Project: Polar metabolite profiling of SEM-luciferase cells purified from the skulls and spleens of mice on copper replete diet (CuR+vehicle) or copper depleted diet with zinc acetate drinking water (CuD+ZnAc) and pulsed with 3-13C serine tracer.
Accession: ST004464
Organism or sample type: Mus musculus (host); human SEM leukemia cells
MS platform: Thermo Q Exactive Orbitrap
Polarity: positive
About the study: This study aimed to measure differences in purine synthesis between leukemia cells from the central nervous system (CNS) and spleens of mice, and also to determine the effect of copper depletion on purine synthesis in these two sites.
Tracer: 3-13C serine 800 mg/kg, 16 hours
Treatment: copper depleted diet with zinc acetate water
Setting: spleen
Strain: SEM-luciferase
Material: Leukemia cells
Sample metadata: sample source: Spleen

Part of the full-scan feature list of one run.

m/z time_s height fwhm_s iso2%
232.077 335 2.5e5 37 -
146.044 335 1.9e5 31 -
153.065 335 1.8e5 12 -
168.076 335 1.7e5 69 -
202.070 335 1.6e5 33 -
220.078 335 1.6e5 12 -
191.066 335 1.6e5 19 -
171.076 335 1.3e5 36 -
183.076 335 1.3e5 17 -
142.122 335 1.3e5 54 -
129.065 335 1.2e5 40 -
189.086 335 1.2e5 25 -
128.034 335 1.2e5 34 -
149.070 335 1.2e5 23 -
131.081 335 1.2e5 6 -
736.510 335 1.1e5 35 -
172.060 335 9.9e4 9 -
187.180 335 9.3e4 35 -
190.107 335 9.3e4 27 -
115.050 336 1.9e5 16 -
116.143 336 1.2e5 28 -
174.127 336 1.2e5 58 -
527.401 336 9.6e4 7 -
242.207 336 8.6e4 9 -
422.362 336 8.3e4 12 -
182.190 337 5.2e5 46 -
119.016 337 2.7e5 39 -
118.081 337 2.0e5 13 -
185.164 338 3.7e5 17 -
118.121 339 1.4e5 12 -
188.127 340 8.5e4 20 -
162.008 341 1.1e5 31 -
294.106 341 1.0e5 30 -
150.127 341 8.8e4 14 -
459.949 343 3.9e5 63 -
134.117 343 2.9e5 19 -
305.145 343 1.1e5 30 -
186.148 343 9.0e4 14 -
123.096 344 1.5e5 24 -
118.089 345 2.3e5 25 -
119.084 345 1.6e5 61 -
146.117 346 5.8e5 12 -
118.082 346 2.8e5 31 -
282.111 346 1.8e5 12 -
118.091 346 1.2e5 15 -
545.996 346 1.1e5 13 -
199.143 346 9.9e4 22 -
96.080 346 9.3e4 23 -
846.876 346 9.2e4 18 -
269.203 346 8.6e4 14 -
305.130 346 8.3e4 15 -
146.153 346 8.3e4 8 -
421.313 351 8.3e4 13 -
77.091 352 8.0e5 25 -
242.218 352 2.0e5 22 -
543.981 352 1.5e5 8 -
370.149 352 1.3e5 31 -
556.408 352 1.2e5 30 -
461.946 352 1.1e5 10 -
128.143 353 3.3e5 15 -
118.082 353 1.5e5 9 -
460.951 353 1.3e5 39 -
284.089 353 1.0e5 10 -
445.310 353 9.5e4 22 -
240.105 354 1.1e5 16 -
433.306 354 1.1e5 25 -
286.024 354 8.3e4 15 -
116.066 355 6.5e5 8 -
118.122 355 3.3e5 8 -
513.053 355 1.7e5 15 -
500.972 355 1.4e5 54 -
242.120 355 8.7e4 9 -
116.066 356 5.2e5 8 -
852.860 356 4.9e5 23 35
73.076 356 2.0e5 8 -
858.868 356 1.4e5 14 -
500.341 356 1.2e5 12 -
512.010 356 8.5e4 7 -
208.073 356 8.4e4 12 -
206.076 358 4.5e5 22 -
124.024 358 1.4e5 18 -
183.061 359 4.9e5 25 -
118.122 359 3.1e5 18 -
146.165 359 1.4e5 30 -
224.085 359 1.1e5 23 -
457.295 359 9.7e4 6 -
101.107 360 1.0e5 10 -
429.264 361 1.7e5 25 -
784.928 361 1.6e5 7 -
194.047 362 7.8e5 12 -
157.060 362 5.2e5 10 -
258.101 362 3.7e5 12 -
176.127 362 3.3e5 12 -
636.008 362 3.3e5 8 -
261.137 362 3.2e5 13 -
325.050 362 2.4e5 10 -
559.965 362 2.2e5 8 -
159.076 362 1.9e5 14 -
404.097 362 1.8e5 14 -
168.157 362 1.7e5 43 -
388.968 362 1.7e5 5 -
277.094 362 1.6e5 14 -
213.158 362 1.6e5 16 -
116.062 362 1.5e5 23 -
280.081 362 1.5e5 8 -
158.044 362 1.5e5 9 -
116.106 362 1.4e5 16 -
347.042 362 1.3e5 10 -
160.180 362 1.0e5 21 -
261.061 362 9.0e4 27 -
257.071 363 8.1e5 13 -
542.926 363 5.3e5 12 -
182.047 363 4.8e5 10 -
167.081 363 4.3e5 24 -
304.139 363 2.6e5 12 -
385.055 365 2.1e5 10 -
201.159 365 1.4e5 9 -
305.086 365 1.3e5 6 -
226.119 366 6.1e5 16 -
366.986 366 3.8e5 14 -
390.101 366 2.3e5 16 -
350.961 366 2.2e5 14 -
401.049 366 1.5e5 6 -
229.077 366 1.4e5 8 -
483.379 366 1.2e5 57 -
142.049 366 1.0e5 9 -
786.133 367 1.1e6 12 -
139.050 367 1.1e6 12 -
230.182 367 1.1e6 28 -
116.067 367 8.7e5 18 -
202.070 367 6.4e5 20 -
273.064 367 6.1e5 12 -
206.100 367 6.0e5 12 -
217.115 367 5.4e5 13 -
155.010 367 4.6e5 13 -
363.076 367 3.1e5 10 -
187.107 367 3.1e5 14 -
116.104 367 3.0e5 16 -
433.084 367 2.6e5 10 -
283.123 367 2.2e5 14 -
310.164 367 2.2e5 10 -
217.079 367 2.1e5 21 -
806.910 367 2.1e5 7 -
172.060 367 2.0e5 25 -
424.085 367 1.8e5 9 -
118.090 367 1.7e5 45 -
773.324 367 1.7e5 9 -
347.081 367 1.7e5 13 -
212.116 367 1.3e5 21 -
303.071 368 8.3e5 17 -
478.146 368 7.9e5 8 -
75.075 368 6.0e5 24 -
244.088 368 4.4e5 13 -
192.086 368 2.7e5 10 -
410.947 368 2.6e5 5 -
157.097 368 2.3e5 36 -
184.060 368 2.1e5 13 -
187.071 368 2.0e5 12 -
808.115 368 1.5e5 10 -
121.081 369 5.3e5 23 -
480.086 369 5.0e5 12 -
485.042 369 4.6e5 13 -
189.123 369 4.4e5 13 -
228.083 369 4.0e5 7 -
501.360 369 3.9e5 14 -
260.069 369 3.2e5 31 -
276.062 369 3.1e5 20 -
462.066 369 2.9e5 15 -
457.086 369 2.8e5 13 -
955.318 369 2.6e5 11 -
219.094 369 2.5e5 17 -
233.061 369 2.1e5 8 -
221.089 369 2.0e5 7 -
345.065 369 2.0e5 10 -
384.134 370 1.0e6 13 -
184.180 370 9.9e5 86 -
442.074 370 4.9e5 13 -
289.063 370 4.8e5 22 -
703.541 370 4.4e5 33 -
778.485 370 4.1e5 24 -
160.096 370 4.1e5 20 -
103.038 370 3.1e5 17 -
343.243 370 3.0e5 22 -
720.557 370 2.5e5 41 -
359.237 370 2.4e5 13 -
424.067 370 2.1e5 10 -
136.021 370 2.0e5 211 -
162.008 370 2.0e5 25 -
815.435 370 1.9e5 44 -
168.065 370 1.8e5 16 -
389.012 370 1.8e5 13 -
327.018 370 1.7e5 9 -
375.073 370 1.6e5 10 -
469.370 370 1.6e5 15 -
95.060 370 1.6e5 15 -
658.476 370 1.4e5 13 -
382.115 371 1.1e6 20 -
286.239 371 6.1e5 96 -
173.055 371 6.0e5 31 -
762.562 371 4.1e5 55 -
326.071 371 3.4e5 18 -
769.525 371 3.0e5 25 -
173.044 371 2.8e5 16 -
785.556 371 2.8e5 26 -
444.283 371 2.4e5 68 -
185.044 371 2.4e5 16 -
116.077 371 1.9e5 23 -
221.110 373 9.2e5 28 -
279.061 373 8.6e5 16 -
445.357 373 6.4e5 93 -
183.028 373 4.9e5 14 -
149.044 373 3.5e5 17 -
156.149 373 3.5e5 82 -
294.106 373 2.7e5 9 -
267.040 373 2.6e5 14 -
159.148 373 2.4e5 79 -
768.558 373 2.1e5 79 -
171.089 373 2.0e5 11 -
167.033 373 2.0e5 9 -
219.016 373 1.8e5 21 -
318.067 373 1.7e5 18 -
230.109 373 1.7e5 15 -
256.221 373 1.4e5 13 -
732.519 373 1.3e5 15 -
307.028 374 9.8e5 21 -
261.053 374 9.7e5 24 -
301.042 374 6.1e5 23 -
445.128 374 5.9e5 13 -
182.164 374 5.6e5 78 -
113.023 374 5.2e5 17 -
141.018 374 4.7e5 15 -
547.093 374 4.1e5 9 -
142.095 374 4.1e5 15 -
812.581 374 2.8e5 58 -
198.184 374 2.5e5 81 -
85.028 374 2.1e5 28 -
366.281 374 1.5e5 17 -
71.939 374 1.5e5 8 -
130.067 375 1.0e6 15 -
319.050 375 7.4e5 22 -
127.075 375 7.3e5 16 -
121.064 375 4.9e5 15 -
499.037 375 4.1e5 16 -
814.431 375 3.4e5 36 -
759.541 375 3.3e5 37 -
263.087 375 2.8e5 22 -
128.070 375 2.8e5 25 -
226.042 375 1.6e5 9 -
336.151 375 1.5e5 8 -
179.033 375 1.5e5 11 -
152.033 375 1.5e5 13 -
772.589 375 1.5e5 7 -
156.074 376 1.0e6 10 -
118.065 376 8.7e5 15 -
209.042 376 6.8e5 18 -
702.979 376 6.8e5 15 -
151.097 376 4.9e5 6 -
782.537 376 4.7e5 38 -
278.078 376 3.8e5 38 -
173.081 376 3.6e5 15 -
555.079 376 3.3e5 17 -
358.351 376 2.4e5 83 -
262.121 376 2.3e5 25 -
569.075 376 2.0e5 9 -
456.891 376 1.9e5 40 -
213.085 376 1.8e5 25 -
91.054 376 1.8e5 13 -
197.044 377 1.1e6 20 -
301.020 377 1.0e6 17 -
367.031 377 3.9e5 22 -
162.103 377 3.6e5 11 -
183.077 377 2.6e5 23 -
211.167 377 2.6e5 83 -
137.059 377 2.3e5 15 -
349.060 377 2.2e5 11 -
353.308 377 2.0e5 81 -
228.055 377 1.9e5 14 -
266.076 377 1.7e5 9 -
180.101 377 1.6e5 18 -
350.289 377 1.3e5 16 -
454.151 378 1.2e6 14 -
101.071 378 1.0e6 7 -
97.076 378 6.2e5 9 -
98.071 378 5.9e5 7 -
144.096 378 3.8e5 15 -
752.526 378 2.9e5 30 -
411.355 378 2.4e5 78 -
442.338 378 2.3e5 90 -
155.033 378 2.3e5 17 -
472.310 378 2.2e5 69 -
201.050 378 2.0e5 17 -
766.502 378 1.3e5 11 -
176.139 379 1.0e6 64 -
85.076 379 5.1e5 7 -
808.553 379 2.4e5 41 -
162.104 381 8.3e5 9 -
402.108 381 3.9e5 16 -
89.107 381 1.6e5 10 -
210.041 381 1.6e5 10 -
215.172 381 1.5e5 13 -
790.591 381 1.3e5 7 -
445.952 382 3.3e5 5 -
247.161 382 3.2e5 38 -
197.137 382 2.1e5 20 -
135.101 382 1.8e5 22 -
186.148 382 1.4e5 13 -
146.081 383 1.1e6 20 -
161.091 383 5.3e5 15 -
381.133 383 4.2e5 11 -
428.059 383 4.2e5 5 -
410.051 383 3.9e5 7 -
256.087 383 3.7e5 21 -
274.095 383 2.4e5 24 -
512.383 383 2.1e5 55 -
119.085 383 1.7e5 46 -
171.076 384 7.5e5 17 -
156.075 384 2.5e5 7 -
150.075 384 2.2e5 28 -
144.138 384 2.0e5 75 -
245.188 384 1.9e5 11 -
144.157 384 1.8e5 73 -
702.504 384 1.4e5 15 -
162.105 385 1.0e6 17 -
243.043 385 2.2e5 44 -
162.117 386 8.5e5 17 -
429.363 386 1.9e5 84 -
498.053 386 1.8e5 15 -
370.149 386 1.7e5 45 -
228.050 386 1.7e5 12 -
162.125 386 1.4e5 12 -
163.109 388 6.3e5 21 -
144.065 388 3.2e5 63 -
281.130 388 3.1e5 87 -
371.094 388 3.1e5 17 -
426.346 388 3.0e5 88 -
152.070 388 2.5e5 81 -
316.050 388 2.3e5 40 -
150.026 388 2.3e5 43 -
440.918 389 1.1e6 40 -
137.082 389 1.1e6 7 -
73.076 389 9.7e5 5 -
154.097 389 9.1e5 7 -
125.070 389 7.5e5 23 -
151.097 389 6.9e5 8 -
97.076 389 6.5e5 7 -
165.086 389 6.2e5 5 -
234.093 389 5.9e5 44 -
229.195 389 5.9e5 92 -
113.070 389 5.0e5 8 -
110.071 389 4.8e5 5 -
166.097 389 4.6e5 5 -
198.075 389 4.4e5 15 -
207.122 389 4.1e5 8 -
461.332 389 4.1e5 56 -
115.086 389 4.1e5 17 -
138.066 389 3.8e5 15 -
141.065 389 3.8e5 17 -
165.113 389 3.7e5 21 -
518.223 389 3.5e5 97 -
198.148 389 3.3e5 84 -
236.993 389 3.1e5 51 -
396.177 389 2.9e5 35 -
129.102 389 2.9e5 12 -
168.076 389 2.9e5 28 -
251.179 389 2.5e5 76 -
368.297 389 2.4e5 56 -
244.074 389 2.2e5 56 -
210.195 389 2.2e5 86 -
363.075 389 2.0e5 29 -
155.106 389 1.9e5 41 -
217.079 389 1.9e5 10 -
103.039 389 1.8e5 9 -
102.091 389 1.7e5 29 -
125.107 389 1.6e5 20 -
658.475 389 1.6e5 24 -
167.033 389 1.6e5 12 -
307.054 390 1.2e6 21 -
410.352 390 8.7e5 101 -
173.091 390 7.4e5 20 -
275.066 390 5.2e5 43 -
227.180 390 2.7e5 87 -
435.194 390 2.7e5 96 -
144.101 390 2.3e5 39 -
207.016 390 2.2e5 67 -
192.086 390 2.2e5 25 -
329.034 390 2.1e5 17 -
342.087 390 2.0e5 27 -
157.133 390 1.8e5 82 -
424.341 390 1.8e5 51 -
370.312 390 1.7e5 33 -
128.953 390 1.6e5 12 -
142.122 390 1.5e5 44 -
232.077 391 4.0e5 74 -
162.121 391 3.9e5 22 -
345.065 391 2.8e5 25 -
385.055 391 2.7e5 29 -
212.116 391 1.8e5 44 -
203.061 391 1.7e5 23 -
208.101 391 1.6e5 8 -
156.138 391 1.6e5 54 -
